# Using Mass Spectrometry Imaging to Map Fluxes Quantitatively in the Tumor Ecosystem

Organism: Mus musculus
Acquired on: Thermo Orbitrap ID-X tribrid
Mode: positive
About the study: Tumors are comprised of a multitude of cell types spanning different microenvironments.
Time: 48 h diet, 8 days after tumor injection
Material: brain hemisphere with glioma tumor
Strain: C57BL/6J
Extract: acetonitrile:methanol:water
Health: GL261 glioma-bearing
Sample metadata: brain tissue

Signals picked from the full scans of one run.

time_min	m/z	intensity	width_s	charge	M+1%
7.49	570.251	5.9e3	7	-	-
7.49	329.076	5.8e3	22	-	-
7.49	171.149	5.7e3	50	-	-
7.49	380.858	5.3e3	22	-	-
7.49	151.096	5.2e3	23	-	-
7.49	129.066	5.2e3	33	-	-
7.49	125.071	4.9e3	83	-	-
7.49	157.074	4.5e3	9	-	-
7.49	202.228	4.4e3	51	-	-
7.52	156.074	4.1e4	8	-	-
7.52	404.161	2.4e4	13	-	-
7.52	110.070	2.3e4	11	-	-
7.52	405.165	1.1e4	11	-	-
7.52	142.948	1.1e4	19	-	-
7.52	220.925	1.1e4	17	-	-
7.52	300.892	1.0e4	11	-	-
7.52	403.158	8.7e3	11	-	-
7.52	406.168	8.6e3	13	-	-
7.52	100.076	7.4e3	32	-	-
7.52	133.063	5.0e3	79	-	-
7.52	254.939	4.2e3	17	-	-
7.52	149.023	3.7e3	33	-	-
7.52	299.110	3.3e3	27	-	-
7.55	399.145	4.0e4	17	1	27
7.55	114.091	1.3e4	30	-	-
7.55	92.035	9.7e3	11	-	-
7.55	402.155	5.6e3	13	-	-
7.55	280.060	5.3e3	8	-	-
7.55	407.171	5.0e3	15	-	-
7.55	185.990	3.3e3	11	-	-
7.58	84.081	1.7e4	12	-	-
7.58	132.057	1.5e4	15	-	-
7.58	88.058	7.8e3	17	-	-
7.58	225.081	7.7e3	15	-	-
7.58	280.990	6.4e3	12	-	-
7.58	164.930	4.7e3	11	-	-
7.62	223.075	3.8e4	13	-	-
7.62	79.041	2.7e4	17	-	-
7.62	245.027	2.3e4	12	-	-
7.62	226.085	1.8e4	13	-	-
7.62	278.994	1.7e4	12	-	-
7.62	311.074	1.4e4	10	-	-
7.62	224.078	1.3e4	13	-	-
7.62	245.057	9.6e3	12	-	-
7.62	145.105	9.1e3	10	-	-
7.62	282.004	5.7e3	15	-	-
7.62	240.071	5.5e3	8	-	-
7.65	590.109	3.9e4	12	1	26
7.65	413.036	3.7e4	12	-	-
7.65	412.033	3.2e4	10	-	-
7.65	411.030	2.7e4	10	-	-
7.65	268.104	2.4e4	90	1	15
7.65	410.026	2.2e4	12	-	-
7.65	84.081	2.1e4	6	-	-
7.65	414.040	2.1e4	10	-	-
7.65	595.065	1.8e4	10	-	-
7.65	408.020	1.1e4	10	-	-
7.65	107.081	1.1e4	23	-	-
7.65	422.036	1.0e4	12	-	-
7.65	219.134	9.8e3	10	-	-
7.65	594.122	9.8e3	12	-	-
7.65	587.099	7.9e3	10	-	-
7.65	588.102	7.3e3	10	-	-
7.65	276.155	5.9e3	13	-	-
7.65	279.998	5.7e3	10	-	-
7.65	584.089	4.4e3	10	-	-
7.65	134.027	4.3e3	12	-	-
7.65	340.028	3.8e3	31	-	-
7.65	193.133	3.1e3	21	-	-
7.68	130.159	1.8e4	28	-	-
7.68	596.129	1.3e4	12	-	-
7.68	144.100	1.3e4	8	-	-
7.68	598.136	1.2e4	10	1	56
7.68	597.133	1.1e4	13	-	-
7.68	409.023	1.1e4	10	-	-
7.68	595.126	1.1e4	10	-	-
7.68	90.055	9.4e3	19	-	-
7.68	593.119	8.9e3	12	-	-
7.68	589.105	8.1e3	10	-	-
7.68	573.082	7.9e3	8	-	-
7.68	115.087	6.6e3	15	-	-
7.68	292.133	6.2e3	8	-	-
7.68	90.073	5.7e3	25	-	-
7.68	107.060	4.6e3	85	-	-
7.68	198.149	3.8e3	37	-	-
7.71	295.143	2.5e4	12	-	-
7.71	152.055	2.1e4	15	-	-
7.71	294.140	1.7e4	12	-	-
7.71	293.137	1.2e4	10	-	-
7.71	106.086	1.0e4	8	-	-
7.71	155.067	9.8e3	8	-	-
7.71	120.066	7.2e3	19	-	-
7.71	86.096	6.3e3	23	-	-
7.71	291.130	5.5e3	8	-	-
7.71	131.053	5.1e3	19	-	-
7.71	395.077	3.9e3	8	-	-
7.71	116.037	3.2e3	33	-	-
7.74	367.075	7.5e4	12	-	-
7.74	212.092	5.7e4	10	-	-
7.74	391.064	4.7e4	12	1	34
7.74	372.092	4.5e4	12	-	-
7.74	153.060	2.6e4	8	1	16
7.74	80.049	2.5e4	31	-	-
7.74	442.043	2.2e4	13	-	-
7.74	373.095	2.1e4	12	1	31
7.74	158.154	2.0e4	25	-	-
7.74	157.080	1.6e4	17	-	-
7.74	154.063	1.6e4	12	-	-
7.74	727.123	1.5e4	8	-	-
7.74	447.059	1.2e4	12	-	-
7.74	121.086	1.1e4	23	-	-
7.74	103.075	9.1e3	12	-	-
7.74	145.134	8.9e3	12	-	-
7.74	394.074	7.7e3	12	-	-
7.74	734.146	7.1e3	8	-	-
7.74	737.157	6.8e3	8	-	-
7.74	665.582	6.7e3	17	-	-
7.74	736.154	6.3e3	8	-	-
7.74	522.009	6.2e3	8	-	-
7.74	153.041	5.4e3	8	-	-
7.74	128.071	5.1e3	109	-	-
7.74	469.041	4.8e3	10	-	-
7.74	427.095	4.1e3	12	-	-
7.74	124.039	3.2e3	23	-	-
7.74	618.072	3.1e3	12	-	-
7.74	128.082	2.8e3	8	-	-
7.78	732.140	1.8e4	10	-	-
7.78	390.061	1.3e4	13	-	-
7.78	408.029	1.2e4	13	-	-
7.78	389.057	1.1e4	12	-	-
7.78	108.082	1.1e4	10	-	-
7.78	464.025	1.0e4	12	-	-
7.78	87.044	9.5e3	19	-	-
7.78	130.050	9.3e3	29	-	-
7.78	152.054	8.5e3	12	-	-
7.78	431.109	7.9e3	12	-	-
7.78	402.021	7.5e3	10	-	-
7.78	413.046	6.4e3	13	-	-
7.78	111.055	6.0e3	69	-	-
7.78	386.039	5.9e3	10	-	-
7.78	276.144	5.4e3	44	-	-
7.78	540.029	4.8e3	13	-	-
7.78	506.005	4.2e3	10	-	-
7.78	244.191	3.1e3	15	-	-
7.81	234.077	2.4e4	53	-	-
7.81	121.966	2.1e4	21	-	-
7.81	170.092	1.5e4	46	-	-
7.81	432.112	8.3e3	15	-	-
7.81	86.060	7.8e3	17	-	-
7.81	123.080	6.4e3	21	-	-
7.81	430.105	5.9e3	15	-	-
7.81	617.823	5.1e3	12	-	-
7.81	250.051	4.9e3	17	-	-
7.81	157.074	3.9e3	25	-	-
7.84	91.029	8.2e4	10	-	-
7.84	127.073	4.2e4	138	-	-
7.84	83.060	3.3e4	40	-	-
7.84	213.073	2.7e4	17	-	-
7.84	106.086	2.5e4	13	-	-
7.84	190.107	1.8e4	31	-	-
7.84	130.159	1.8e4	12	-	-
7.84	203.086	1.5e4	85	-	-
7.84	220.925	1.2e4	8	-	-
7.84	123.100	1.1e4	8	-	-
7.84	89.060	9.4e3	35	-	-
7.84	346.126	9.3e3	8	-	-
7.84	128.953	9.0e3	10	-	-
7.84	132.102	8.9e3	25	-	-
7.84	240.142	6.6e3	40	-	-
7.84	188.070	6.1e3	17	-	-
7.84	150.055	5.9e3	42	-	-
7.84	543.100	5.7e3	8	-	-
7.84	203.139	5.2e3	108	-	-
7.84	99.055	5.1e3	42	-	-
7.84	232.140	4.5e3	8	-	-
7.84	154.122	4.2e3	40	-	-
7.84	276.196	4.2e3	114	-	-
7.84	113.071	4.1e3	50	-	-
7.84	115.123	4.0e3	19	-	-
7.84	426.991	3.4e3	19	-	-
7.84	242.907	3.1e3	8	-	-
7.87	93.045	2.5e4	50	-	-
7.87	283.019	2.3e4	10	-	-
7.87	74.096	1.0e4	25	-	-
7.87	305.001	8.8e3	8	-	-
7.87	100.076	7.9e3	44	-	-
7.87	124.087	6.5e3	33	-	-
7.87	106.053	6.2e3	27	-	-
7.87	265.056	6.0e3	12	-	-
7.87	164.930	5.9e3	10	-	-
7.87	278.063	4.9e3	10	-	-
7.87	360.996	4.2e3	10	-	-
7.87	222.149	4.0e3	60	-	-
7.87	124.059	3.5e3	38	-	-
7.87	154.086	3.0e3	27	-	-
7.90	261.037	6.7e4	12	1	7
7.90	98.984	2.7e4	8	-	-
7.90	243.074	1.5e4	15	-	-
7.90	278.125	1.3e4	17	-	-
7.90	289.039	1.1e4	10	-	-
7.90	152.074	1.0e4	19	-	-
7.90	339.014	5.7e3	8	-	-
7.90	231.036	5.5e3	8	-	-
7.90	267.057	4.6e3	19	-	-
7.90	116.002	3.9e3	13	-	-
7.90	120.081	3.5e3	12	-	-
7.94	286.133	7.8e4	12	-	-
7.94	283.123	6.0e4	12	-	-
7.94	282.120	5.8e4	12	-	-
7.94	287.137	5.3e4	12	-	-
7.94	281.116	3.3e4	12	-	-
7.94	280.113	2.4e4	10	-	-
7.94	279.110	1.2e4	10	-	-
7.94	88.058	8.0e3	17	-	-
7.94	277.103	7.4e3	10	-	-
7.94	226.180	6.9e3	186	-	-
7.94	375.115	5.2e3	8	-	-
7.94	320.109	5.1e3	8	-	-
7.94	97.076	3.8e3	96	-	-
7.94	403.232	2.8e3	19	-	-
7.97	535.002	2.3e4	12	1	29
7.97	212.090	2.0e4	8	-	-
7.97	121.966	1.9e4	21	-	-
7.97	507.987	1.2e4	10	-	-
7.97	551.968	9.2e3	12	-	-
7.97	103.075	7.6e3	14	-	-
7.97	545.950	6.9e3	8	-	-
7.97	532.982	6.8e3	8	-	-
7.97	157.028	6.0e3	14	-	-
7.97	533.999	6.0e3	10	-	-
7.97	123.080	5.5e3	27	-	-
7.97	269.107	4.7e3	25	-	-
7.97	762.600	3.8e3	23	-	-
7.97	118.123	3.7e3	19	-	-
8.00	529.973	5.1e4	12	1	22
8.00	512.016	5.0e4	10	-	-
8.00	529.985	4.5e4	12	1	15
8.00	511.013	4.5e4	12	-	-
8.00	709.935	2.7e4	21	-	-
8.00	516.030	2.5e4	12	1	47
8.00	534.989	2.3e4	12	1	38
8.00	589.010	1.9e4	12	-	-
8.00	594.026	1.3e4	10	-	-
8.00	567.970	1.2e4	12	-	-
8.00	263.087	1.1e4	10	-	-
8.00	551.954	1.0e4	12	-	-
8.00	132.102	8.0e3	15	-	-
8.00	570.999	7.9e3	10	-	-
8.00	533.986	6.9e3	8	-	-
8.00	97.991	6.0e3	31	-	-
8.00	589.952	6.0e3	10	-	-
8.00	532.995	5.7e3	10	-	-
8.00	572.987	5.7e3	10	-	-
8.00	111.055	5.4e3	50	-	-
8.00	828.758	5.0e3	10	-	-
8.00	556.971	4.9e3	12	-	-
8.00	194.117	3.8e3	55	-	-
8.03	710.078	2.2e4	23	-	-
8.03	80.049	2.1e4	17	-	-
8.03	621.569	1.4e4	19	-	-
8.03	749.100	1.3e4	10	-	-
8.03	710.508	6.8e3	23	-	-
8.03	556.983	4.8e3	10	-	-
8.06	242.642	5.6e4	13	2	25
8.06	153.076	4.5e4	8	-	-
8.06	259.042	2.0e4	10	-	-
8.06	184.071	1.8e4	19	-	-
8.06	205.118	1.1e4	8	-	-
8.06	827.922	7.8e3	19	3	206
8.06	621.694	5.6e3	33	-	-
8.06	86.096	4.8e3	23	-	-
8.06	80.045	4.1e3	32	-	-
8.06	754.115	3.7e3	8	-	-
8.10	151.075	3.9e4	8	-	-
8.10	238.038	2.3e4	12	-	-
8.10	135.066	2.2e4	10	-	-
8.10	709.792	2.1e4	23	-	-
8.10	249.072	1.6e4	13	-	-
8.10	710.364	1.5e4	19	-	-
8.10	145.134	1.3e4	46	-	-
8.10	828.089	1.1e4	25	3	84
8.10	709.648	1.0e4	27	1	41
8.10	108.084	8.9e3	10	-	-
8.10	128.954	7.1e3	17	-	-
8.10	275.037	6.5e3	6	-	-
8.10	305.091	5.6e3	8	-	-
8.10	189.123	3.3e3	12	-	-
8.13	336.110	8.3e4	10	-	-
8.13	332.097	7.7e4	10	-	-
8.13	309.111	5.6e4	10	-	-
8.13	176.971	5.4e4	57	-	-
8.13	334.103	5.4e4	10	-	-
8.13	331.093	4.6e4	10	-	-
8.13	338.117	4.4e4	10	-	-
8.13	311.118	4.3e4	10	-	-
8.13	330.090	3.5e4	10	-	-
8.13	644.215	2.7e4	8	-	-
8.13	190.010	2.5e4	12	-	-
8.13	152.072	2.3e4	10	-	-
8.13	636.188	2.1e4	8	-	-
8.13	621.444	2.1e4	17	-	-
8.13	88.058	1.9e4	10	-	-
8.13	148.059	1.8e4	10	-	-
8.13	130.159	1.8e4	27	-	-
8.13	621.319	1.7e4	23	2	38
8.13	348.071	1.6e4	10	-	-
8.13	95.060	1.4e4	15	-	-
8.13	132.056	1.4e4	19	-	-
8.13	352.084	1.4e4	8	-	-
8.13	157.080	1.4e4	13	-	-
8.13	131.118	1.4e4	29	-	-
8.13	84.044	1.2e4	12	-	-
8.13	87.054	1.2e4	10	-	-
8.13	114.091	1.2e4	31	-	-
8.13	351.081	1.1e4	10	-	-
8.13	86.051	1.1e4	8	-	-
8.13	404.025	1.0e4	6	-	-
8.13	353.087	1.0e4	10	-	-
8.13	91.054	1.0e4	12	-	-
8.13	233.974	9.1e3	8	-	-
8.13	314.122	7.9e3	8	-	-
8.13	313.119	7.5e3	12	-	-
8.13	158.045	7.2e3	8	-	-
8.13	86.060	6.7e3	25	-	-
8.13	349.074	6.6e3	10	-	-
8.13	72.081	6.5e3	63	-	-
8.13	107.081	5.7e3	13	-	-
8.13	358.183	5.3e3	10	-	-
8.13	230.964	5.0e3	8	-	-
8.13	118.086	4.9e3	56	-	-
8.16	81.045	8.2e4	12	-	-
8.16	91.029	8.1e4	164	-	-
8.16	312.121	7.0e4	10	-	-
8.16	335.107	7.0e4	10	-	-
8.16	337.113	7.0e4	10	-	-
8.16	150.067	6.0e4	8	1	20
8.16	316.135	5.4e4	10	-	-
8.16	308.108	4.1e4	10	-	-
8.16	333.100	3.7e4	10	-	-
8.16	319.064	3.1e4	10	-	-
8.16	645.218	2.8e4	8	-	-
8.16	134.063	2.6e4	12	-	-
8.16	343.054	2.2e4	10	-	-
8.16	710.221	2.2e4	19	-	-
8.16	130.050	2.1e4	10	-	-
8.16	112.051	1.7e4	25	-	-
8.16	211.992	1.5e4	10	-	-
8.16	350.077	1.2e4	10	-	-
8.16	347.067	1.1e4	8	-	-
8.16	187.000	1.0e4	12	-	-
8.16	289.053	9.9e3	13	-	-
8.16	89.115	8.7e3	37	-	-
8.16	116.071	8.2e3	19	-	-
8.16	287.087	7.9e3	10	-	-
8.16	89.060	7.9e3	31	-	-
8.16	208.982	7.3e3	8	-	-
8.16	143.001	7.0e3	10	-	-
8.16	354.091	6.9e3	10	-	-
8.16	103.075	6.8e3	10	-	-
8.16	346.064	6.0e3	8	-	-
8.16	296.135	5.9e3	13	-	-
8.16	350.156	5.6e3	10	-	-
8.16	164.066	4.4e3	13	-	-
8.16	144.065	3.6e3	31	-	-
8.16	147.113	3.3e3	19	-	-
8.16	114.055	3.2e3	65	-	-
8.16	173.081	3.2e3	31	-	-
8.19	622.190	4.3e4	10	-	-
8.19	623.193	3.8e4	10	-	-
8.19	621.187	3.7e4	10	-	-
8.19	620.183	3.1e4	10	-	-
8.19	619.180	3.1e4	10	-	-
8.19	618.176	3.0e4	10	-	-
8.19	624.197	2.5e4	10	-	-
8.19	83.060	2.3e4	13	-	-
8.19	168.102	1.9e4	19	1	16
8.19	625.200	1.8e4	10	-	-
8.19	617.173	1.7e4	10	-	-
8.19	158.960	1.4e4	8	-	-
8.19	87.044	1.0e4	42	-	-
8.19	613.160	1.0e4	8	-	-
8.19	677.106	7.7e3	8	-	-
8.19	615.166	7.3e3	8	-	-
8.19	123.100	6.4e3	19	-	-
8.19	377.069	5.7e3	10	-	-
8.19	674.096	5.7e3	10	-	-
8.19	191.091	5.5e3	58	-	-
8.19	105.055	4.0e3	29	-	-
8.19	149.023	3.5e3	56	-	-
8.22	193.996	2.3e4	29	-	-
8.22	220.935	1.8e4	12	-	-
8.22	276.930	1.5e4	10	-	-
8.22	258.920	1.1e4	13	-	-
8.22	365.974	1.0e4	10	-	-
8.22	311.598	9.7e3	8	-	-
8.22	312.100	9.2e3	8	-	-
8.22	310.093	8.4e3	10	-	-
8.22	310.595	8.0e3	12	-	-
8.22	311.096	7.8e3	8	-	-
8.22	309.592	7.2e3	8	-	-
